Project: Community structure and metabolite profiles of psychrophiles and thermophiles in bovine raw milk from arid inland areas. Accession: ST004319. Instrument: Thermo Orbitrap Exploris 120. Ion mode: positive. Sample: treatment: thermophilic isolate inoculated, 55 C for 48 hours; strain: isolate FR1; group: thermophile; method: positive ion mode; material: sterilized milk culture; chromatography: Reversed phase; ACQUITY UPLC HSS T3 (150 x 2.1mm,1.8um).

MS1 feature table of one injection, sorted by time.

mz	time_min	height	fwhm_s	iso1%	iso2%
544.403	6.78	1.9e5	5	-	-
398.387	6.78	1.8e5	2	-	-
761.590	6.78	1.7e5	9	-	-
158.154	6.78	1.6e5	4	-	-
341.362	6.78	1.5e5	7	-	-
758.513	6.79	3.1e5	8	-	-
878.645	6.79	3.0e5	9	-	-
568.892	6.79	2.8e5	3	-	-
448.339	6.79	2.8e5	9	-	-
629.946	6.79	2.3e5	9	77	-
571.327	6.79	2.1e5	2	-	-
814.635	6.79	1.9e5	30	-	-
535.387	6.79	1.9e5	4	-	-
445.369	6.79	1.6e5	5	-	-
151.028	6.79	1.4e5	2	-	-
231.125	6.79	1.3e5	2	-	-
810.602	6.79	1.8e5	18	-	-
556.531	6.79	1.5e5	2	-	-
680.622	6.79	1.5e5	2	-	-
379.337	6.79	1.4e5	3	-	-
545.877	6.80	7.4e5	9	-	-
543.901	6.80	4.3e5	7	-	-
609.341	6.80	3.0e5	2	-	-
654.605	6.80	2.1e5	8	-	-
443.336	6.80	1.6e5	4	-	-
730.539	6.80	1.6e5	2	-	-
558.439	6.80	1.6e5	2	-	-
638.962	6.80	4.7e5	9	-	-
758.569	6.80	3.6e5	53	-	-
570.868	6.80	3.2e5	5	90	-
653.110	6.80	2.7e5	3	-	-
758.011	6.80	2.5e5	8	-	-
687.500	6.80	2.3e5	12	-	-
587.927	6.80	2.1e5	3	-	-
539.166	6.80	1.9e5	19	-	-
230.141	6.80	1.8e5	10	-	-
553.512	6.80	1.7e5	12	-	-
325.331	6.80	1.7e5	5	-	-
239.150	6.80	1.3e5	4	-	-
742.540	6.80	1.2e5	2	-	-
